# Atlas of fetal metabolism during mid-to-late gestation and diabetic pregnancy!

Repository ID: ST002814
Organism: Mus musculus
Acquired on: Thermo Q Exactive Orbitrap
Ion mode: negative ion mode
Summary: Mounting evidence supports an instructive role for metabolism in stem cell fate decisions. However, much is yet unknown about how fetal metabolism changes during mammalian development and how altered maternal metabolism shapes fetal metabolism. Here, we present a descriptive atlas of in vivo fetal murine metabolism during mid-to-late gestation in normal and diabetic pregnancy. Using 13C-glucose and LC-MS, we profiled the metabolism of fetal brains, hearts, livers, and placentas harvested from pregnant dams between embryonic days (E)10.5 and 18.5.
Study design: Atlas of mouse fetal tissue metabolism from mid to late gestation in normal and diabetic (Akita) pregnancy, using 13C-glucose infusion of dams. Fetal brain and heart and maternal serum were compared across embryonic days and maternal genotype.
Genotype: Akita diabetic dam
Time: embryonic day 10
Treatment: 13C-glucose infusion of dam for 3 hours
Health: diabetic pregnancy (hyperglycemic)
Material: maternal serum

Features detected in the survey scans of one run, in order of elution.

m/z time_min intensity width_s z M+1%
249.0480 3.12 6.2e4 32 1 25
188.9378 3.12 5.6e4 105 - -
230.0760 3.12 4.6e4 29 - -
255.0872 3.12 4.0e4 42 - -
397.1708 3.12 3.5e4 29 - -
190.0492 3.12 3.4e4 39 - -
114.0284 3.12 2.4e4 25 - -
228.9305 3.12 2.2e4 61 - -
183.0275 3.18 1.1e5 29 - -
445.0761 3.18 1.1e5 29 1 34
197.9617 3.18 5.2e4 25 - -
233.0112 3.18 5.0e4 35 - -
153.0306 3.18 3.6e4 48 - -
203.0006 3.18 3.5e4 32 - -
111.0491 3.18 2.4e4 29 - -
203.9956 3.18 1.8e4 16 - -
232.0825 3.18 1.6e4 19 - -
261.1483 3.18 1.6e4 64 - -
145.0125 3.18 1.5e4 26 - -
227.9958 3.23 1.9e5 29 1 11
103.0262 3.23 1.4e5 13 - -
103.0495 3.23 1.2e5 19 - -
432.1391 3.23 7.7e4 22 1 37
415.1525 3.23 5.6e4 29 - -
174.0756 3.23 4.3e4 115 - -
446.1758 3.23 2.6e4 26 - -
111.0061 3.23 2.4e4 52 - -
299.0886 3.23 2.0e4 49 - -
136.0387 3.23 1.6e4 29 - -
222.0757 3.29 2.3e5 45 1 14
103.0659 3.29 1.4e5 26 - -
226.0471 3.29 1.0e5 32 - -
182.9870 3.29 9.9e4 16 - -
215.1022 3.29 9.1e4 55 - -
103.0117 3.29 7.0e4 29 - -
182.8994 3.29 5.8e4 29 - -
208.0269 3.29 3.2e4 39 - -
378.0301 3.29 3.2e4 32 - -
266.0397 3.29 3.2e4 26 - -
167.0451 3.29 2.6e4 71 - -
320.8938 3.29 2.5e4 65 - -
349.0010 3.29 2.4e4 13 - -
252.0864 3.29 2.0e4 35 - -
136.9897 3.34 5.7e4 33 - -
390.9672 3.34 5.4e4 45 - -
182.9953 3.34 4.3e4 26 - -
279.9943 3.34 3.2e4 29 - -
158.0595 3.34 2.9e4 39 - -
392.9641 3.34 2.3e4 36 - -
203.9871 3.34 2.3e4 23 - -
309.0966 3.34 2.2e4 39 - -
199.9951 3.34 2.0e4 19 - -
159.0284 3.34 1.6e4 19 - -
174.9531 3.34 1.6e4 19 - -
220.0028 3.34 1.5e4 29 - -
89.0137 3.39 1.2e5 13 - -
103.0271 3.39 1.2e5 29 - -
115.0019 3.39 8.4e4 29 - -
259.0130 3.39 6.9e4 52 - -
182.0443 3.39 2.8e4 39 - -
181.0852 3.39 1.8e4 29 - -
252.0725 3.39 1.7e4 26 - -
380.9036 3.39 1.7e4 42 - -
212.0838 3.45 6.6e4 20 - -
212.0315 3.45 4.9e4 23 - -
86.9983 3.45 2.5e4 26 - -
134.0455 3.45 2.4e4 90 - -
322.0755 3.45 1.9e4 39 - -
436.1124 3.45 1.9e4 29 - -
440.0747 3.50 2.7e5 20 1 30
423.0882 3.50 1.8e5 26 1 19
211.9685 3.50 9.0e4 23 - -
273.9756 3.50 7.0e4 23 - -
211.9185 3.50 6.7e4 23 - -
107.0486 3.50 5.7e4 39 - -
212.0094 3.50 5.7e4 26 - -
443.0852 3.50 4.0e4 20 - -
132.0432 3.50 3.5e4 23 - -
182.9446 3.50 3.5e4 83 - -
425.0098 3.50 3.2e4 13 - -
197.9563 3.50 3.0e4 105 - -
138.9858 3.50 2.5e4 143 - -
462.9658 3.50 2.4e4 13 - -
428.1109 3.50 2.4e4 20 - -
87.0287 3.50 2.1e4 16 - -
339.9468 3.50 1.9e4 20 - -
188.0335 3.50 1.7e4 33 - -
183.1010 3.50 1.7e4 39 - -
233.9829 3.55 2.1e5 26 - -
385.9657 3.55 1.3e5 23 - -
446.9916 3.55 1.3e5 20 1 25
132.0108 3.55 1.2e5 39 - -
79.9553 3.55 9.5e4 42 - -
431.1106 3.55 8.4e4 20 1 29
122.0230 3.55 6.2e4 45 - -
212.9999 3.55 5.5e4 20 - -
507.9486 3.55 3.2e4 23 - -
249.9569 3.55 3.2e4 26 - -
489.9388 3.55 2.9e4 23 - -
463.9422 3.55 2.4e4 23 - -
401.0435 3.55 2.3e4 20 - -
86.9856 3.55 2.1e4 29 - -
253.1068 3.55 1.8e4 74 - -
400.0524 3.55 1.8e4 42 - -
200.0914 3.55 1.8e4 61 - -
257.0767 3.55 1.8e4 20 - -
73.0279 3.61 3.8e5 39 1 4
171.0759 3.61 8.6e4 49 - -
194.9043 3.61 4.4e4 131 - -
177.0392 3.61 3.3e4 174 - -
87.0160 3.61 2.9e4 26 - -
121.0642 3.61 2.7e4 33 - -
211.9588 3.61 2.6e4 20 - -
269.0782 3.61 2.1e4 65 - -
195.0317 3.61 2.0e4 42 - -
165.0541 3.67 2.1e5 36 - -
198.9527 3.67 1.1e5 165 - -
119.0485 3.67 5.0e4 42 - -
220.9348 3.67 4.6e4 127 - -
402.0116 3.67 4.1e4 16 - -
240.0838 3.67 3.9e4 49 - -
112.0387 3.67 2.0e4 71 - -
200.0016 3.67 1.8e4 80 - -
86.0231 3.67 1.7e4 36 - -
103.0497 3.72 1.8e5 20 - -
221.0287 3.72 1.1e5 42 1 16
182.9333 3.72 8.5e4 35 - -
153.0176 3.72 4.5e4 26 - -
254.1328 3.72 4.4e4 36 - -
385.1268 3.72 2.3e4 23 - -
410.0401 3.72 2.1e4 83 - -
94.9544 3.72 1.9e4 71 - -
180.0651 3.72 1.9e4 65 - -
249.1161 3.72 1.9e4 23 - -
256.0925 3.72 1.8e4 26 - -
280.9016 3.72 1.7e4 65 - -
197.0569 3.72 1.7e4 26 - -
214.9866 3.72 1.7e4 29 - -
130.0492 3.78 4.4e5 48 1 6
117.0176 3.78 1.9e5 45 1 10
164.0006 3.78 1.7e5 32 - -
147.0645 3.78 1.1e5 45 - -
103.0342 3.78 1.1e5 74 - -
129.0176 3.78 8.8e4 67 - -
298.9120 3.78 6.5e4 105 - -
202.0706 3.78 3.4e4 55 - -
392.0667 3.78 2.7e4 58 - -
256.1543 3.78 2.6e4 19 - -
394.0905 3.78 2.4e4 23 - -
394.9930 3.78 2.3e4 36 - -
358.8787 3.78 2.0e4 68 - -
392.0298 3.78 1.7e4 64 - -
174.0544 3.83 2.2e5 32 - -
110.9740 3.83 1.3e5 26 - -
189.0024 3.83 1.2e5 35 - -
276.9303 3.83 9.1e4 143 - -
248.1126 3.83 5.9e4 42 - -
184.9861 3.83 4.1e4 123 - -
166.0394 3.83 2.6e4 32 - -
356.0276 3.83 2.5e4 19 - -
281.0975 3.83 2.5e4 55 - -
417.9587 3.83 2.1e4 19 - -
297.9158 3.83 1.9e4 71 - -
206.0808 3.83 1.6e4 19 - -
258.9198 3.88 1.1e5 143 - -
339.9813 3.88 1.0e5 32 - -
161.0074 3.88 4.0e4 29 - -
165.9958 3.88 3.0e4 102 - -
331.1394 3.88 2.6e4 32 - -
275.9340 3.88 2.3e4 84 - -
165.9596 3.88 1.7e4 19 - -
330.1363 3.88 1.6e4 23 - -
146.0524 3.88 1.5e4 29 - -
169.0855 3.88 1.5e4 16 - -
112.0499 3.94 5.1e5 35 - -
100.0024 3.94 2.8e5 29 - -
72.9915 3.94 2.1e5 29 - -
185.0119 3.94 6.0e4 48 - -
371.0323 3.94 5.7e4 48 - -
103.0227 3.94 5.4e4 16 - -
190.0163 3.94 4.8e4 35 - -
354.9905 3.94 3.3e4 19 - -
335.9005 3.94 2.5e4 71 - -
167.0158 3.94 1.9e4 19 - -
103.0498 3.99 3.8e5 28 1 5
103.0347 3.99 2.0e5 29 - -
181.0255 3.99 1.9e5 58 - -
332.1430 3.99 1.9e5 48 1 12
179.0099 3.99 6.8e4 32 - -
328.1295 3.99 6.7e4 48 - -
353.0318 3.99 6.3e4 32 - -
210.0427 3.99 5.7e4 32 - -
120.0108 3.99 5.2e4 25 - -
215.0717 3.99 5.1e4 19 - -
177.0751 3.99 4.6e4 64 - -
175.0595 3.99 4.5e4 29 - -
257.9233 3.99 2.9e4 140 - -
190.0703 3.99 2.7e4 51 - -
299.9639 3.99 2.7e4 19 - -
341.0867 3.99 2.5e4 77 - -
103.0266 4.04 3.7e5 22 - -
103.0660 4.04 3.6e5 19 - -
196.0269 4.04 3.1e5 32 1 13
326.1228 4.04 2.5e5 48 - -
298.1588 4.04 2.3e5 41 1 10
183.0411 4.04 2.2e5 41 - -
298.1046 4.04 1.6e5 45 - -
183.0278 4.04 1.1e5 22 - -
327.1263 4.04 1.0e5 48 - -
336.8968 4.04 7.2e4 119 1 26
164.1258 4.04 7.2e4 16 - -
103.0447 4.04 6.1e4 41 - -
355.0141 4.04 5.4e4 25 - -
329.1328 4.04 5.2e4 45 - -
164.0628 4.04 4.8e4 22 - -
235.0711 4.04 4.1e4 22 - -
164.0564 4.04 3.7e4 35 - -
182.9736 4.04 3.6e4 55 - -
163.0384 4.04 3.3e4 41 - -
456.0699 4.04 3.2e4 19 - -
470.0064 4.04 3.0e4 77 - -
166.1093 4.04 2.6e4 102 - -
357.0063 4.04 2.5e4 29 - -
225.1117 4.04 2.4e4 84 - -
297.1328 4.04 2.3e4 80 - -
213.1845 4.04 1.9e4 48 - -
201.0560 4.09 5.6e5 32 1 16
89.0309 4.09 4.1e5 9 - -
292.1389 4.09 3.2e5 41 1 32
338.0353 4.09 2.7e5 32 1 12
178.0163 4.09 1.7e5 38 - -
147.0434 4.09 1.2e5 28 - -
410.0853 4.09 1.0e5 25 - -
182.9710 4.09 8.5e4 84 - -
351.1309 4.09 7.6e4 22 - -
184.9663 4.09 6.6e4 81 - -
215.1273 4.09 5.1e4 58 - -
375.1576 4.09 4.3e4 35 - -
260.0582 4.09 4.2e4 38 - -
353.1133 4.09 4.1e4 19 - -
296.0983 4.09 4.0e4 38 - -
161.0632 4.09 3.6e4 38 - -
203.0698 4.09 3.6e4 25 - -
203.0310 4.09 3.5e4 28 - -
137.0257 4.09 2.7e4 134 - -
148.0598 4.09 2.6e4 28 - -
350.1077 4.09 2.0e4 16 - -
88.9997 4.15 3.0e5 15 - -
92.0241 4.15 2.0e5 12 - -
408.1392 4.15 1.6e5 22 1 19
243.0608 4.15 1.2e5 35 - -
199.0366 4.15 9.6e4 35 - -
103.0242 4.15 9.0e4 38 - -
164.0942 4.15 7.8e4 22 - -
295.1486 4.15 6.6e4 41 - -
164.0483 4.15 6.3e4 35 - -
411.0877 4.15 5.3e4 42 - -
248.0526 4.15 4.6e4 25 - -
425.1183 4.15 4.4e4 25 - -
288.0451 4.15 4.0e4 22 - -
218.9952 4.15 3.7e4 22 - -
110.0230 4.15 2.9e4 127 - -
296.1520 4.15 2.7e4 22 - -
263.9992 4.15 2.1e4 15 - -
216.0862 4.15 1.9e4 95 - -
89.0122 4.20 5.6e5 16 - -
92.0420 4.20 3.0e5 32 - -
89.0110 4.20 2.8e5 12 - -
82.9525 4.20 2.0e5 22 - -
336.0708 4.20 1.8e5 44 - -
92.0101 4.20 1.5e5 12 - -
200.0596 4.20 1.3e5 32 - -
90.0341 4.20 1.3e5 19 - -
327.0219 4.20 1.3e5 22 - -
342.0906 4.20 8.6e4 38 - -
338.0774 4.20 7.1e4 44 - -
133.0486 4.20 6.6e4 38 - -
164.0921 4.20 6.5e4 32 - -
84.9497 4.20 6.0e4 22 - -
256.9181 4.20 4.9e4 22 - -
174.0391 4.20 4.3e4 38 - -
166.9557 4.20 3.8e4 140 - -
329.0191 4.20 3.7e4 22 - -
328.0437 4.20 3.6e4 38 - -
133.0296 4.20 3.3e4 41 - -
150.0213 4.20 3.2e4 38 - -
272.0174 4.20 3.0e4 118 - -
260.1279 4.20 2.1e4 51 - -
305.0862 4.20 2.0e4 19 - -
89.0165 4.25 3.3e5 22 1 13
89.0337 4.25 3.3e5 44 - -
245.0765 4.25 2.9e5 32 1 11
103.0275 4.25 2.7e5 25 - -
92.0561 4.25 2.4e5 22 - -
103.0508 4.25 2.2e5 19 - -
239.0386 4.25 1.5e5 32 - -
92.0382 4.25 1.1e5 19 - -
337.0743 4.25 1.1e5 41 - -
115.0019 4.25 8.8e4 64 - -
103.0306 4.25 7.0e4 32 - -
366.9612 4.25 6.5e4 25 - -
410.1547 4.25 5.6e4 25 - -
317.0155 4.25 5.5e4 29 - -
377.1403 4.25 4.7e4 146 - -
203.0626 4.25 4.6e4 32 - -
301.0550 4.25 4.2e4 32 - -
160.0385 4.25 3.8e4 38 - -
166.0751 4.25 3.7e4 137 - -
329.0378 4.25 3.3e4 19 - -
194.9384 4.25 3.2e4 61 - -
265.0429 4.25 3.0e4 22 - -
404.1291 4.25 3.0e4 22 - -
215.0458 4.25 2.7e4 131 - -
427.1099 4.25 2.5e4 19 - -
425.0945 4.25 2.2e4 16 - -
392.1362 4.25 2.0e4 25 - -
160.0598 4.30 5.3e5 41 - -
270.9742 4.30 1.8e5 29 - -
233.0824 4.30 1.3e5 22 1 18
206.0451 4.30 1.3e5 189 - -
182.9362 4.30 1.3e5 90 - -
287.9883 4.30 1.1e5 25 - -
263.0218 4.30 1.1e5 25 - -
103.0670 4.30 1.0e5 16 - -
238.0910 4.30 9.8e4 35 - -
339.0806 4.30 9.6e4 38 - -
103.0455 4.30 7.6e4 25 - -
244.9632 4.30 7.3e4 287 - -
164.0336 4.30 6.6e4 38 - -
269.9778 4.30 5.6e4 29 - -
236.0923 4.30 4.5e4 19 - -
238.0422 4.30 3.8e4 25 - -
240.0975 4.30 3.8e4 35 - -
199.0266 4.30 3.5e4 35 - -
232.0858 4.30 3.3e4 16 - -
355.0964 4.30 2.6e4 16 - -
358.0527 4.30 2.6e4 25 - -
300.1438 4.30 2.5e4 19 - -
261.0206 4.30 2.4e4 16 - -
129.9985 4.30 2.2e4 13 - -
74.0230 4.30 1.9e4 74 - -
183.1011 4.30 1.9e4 19 - -
89.0284 4.36 4.5e5 19 - -
288.9846 4.36 3.8e5 29 1 10
89.0179 4.36 3.6e5 19 1 12
186.0439 4.36 3.6e5 25 1 24
89.0265 4.36 3.0e5 29 - -
92.0090 4.36 2.3e5 19 - -
250.0375 4.36 2.3e5 35 1 18
189.0548 4.36 1.9e5 25 1 13
92.0570 4.36 1.8e5 19 - -
89.0273 4.36 1.8e5 32 - -
235.0809 4.36 1.7e5 35 - -
92.0392 4.36 1.4e5 13 - -
193.0605 4.36 1.3e5 22 - -
71.0122 4.36 1.2e5 32 - -
90.0364 4.36 1.0e5 19 - -
273.9841 4.36 5.8e4 29 - -
115.0189 4.36 5.8e4 35 - -
192.0659 4.36 5.5e4 29 - -
188.0595 4.36 5.2e4 22 - -
192.9964 4.36 4.8e4 35 - -
182.9792 4.36 4.7e4 25 - -
340.0839 4.36 4.5e4 41 - -
172.0599 4.36 3.9e4 119 - -
130.0941 4.36 3.5e4 41 - -
386.1800 4.36 2.7e4 44 - -
117.0351 4.36 2.2e4 25 - -
230.9848 4.36 2.0e4 147 - -
188.0548 4.36 2.0e4 74 - -
180.0650 4.36 2.0e4 35 - -
221.0108 4.41 2.9e5 13 - -
224.0209 4.41 1.4e5 13 - -
236.0842 4.41 1.1e5 29 - -
241.1010 4.41 6.5e4 25 - -
89.0362 4.41 4.7e4 25 - -
279.0376 4.41 4.0e4 32 - -
223.0378 4.41 3.6e4 19 - -
211.0070 4.41 3.3e4 22 - -
413.1656 4.41 2.8e4 16 - -
245.1379 4.41 2.4e4 41 - -
94.0483 4.41 2.0e4 22 - -
158.0443 4.41 2.0e4 19 - -
170.9952 4.46 2.4e5 157 - -
226.0818 4.46 2.1e5 29 1 13
92.0437 4.46 1.7e5 16 - -
130.0690 4.46 1.7e5 19 - -
291.9948 4.46 1.1e5 32 - -
130.0897 4.46 8.4e4 41 - -
162.0212 4.46 7.8e4 26 - -
92.0453 4.46 7.8e4 22 - -
110.0342 4.46 6.3e4 32 - -
162.9562 4.46 5.6e4 300 - -
374.1550 4.46 5.5e4 19 - -
381.2011 4.46 4.9e4 164 - -
242.1020 4.46 4.3e4 82 - -
142.0855 4.46 4.3e4 41 - -
239.0946 4.46 4.2e4 29 - -
208.9331 4.46 4.1e4 35 - -
232.9231 4.46 3.7e4 99 - -
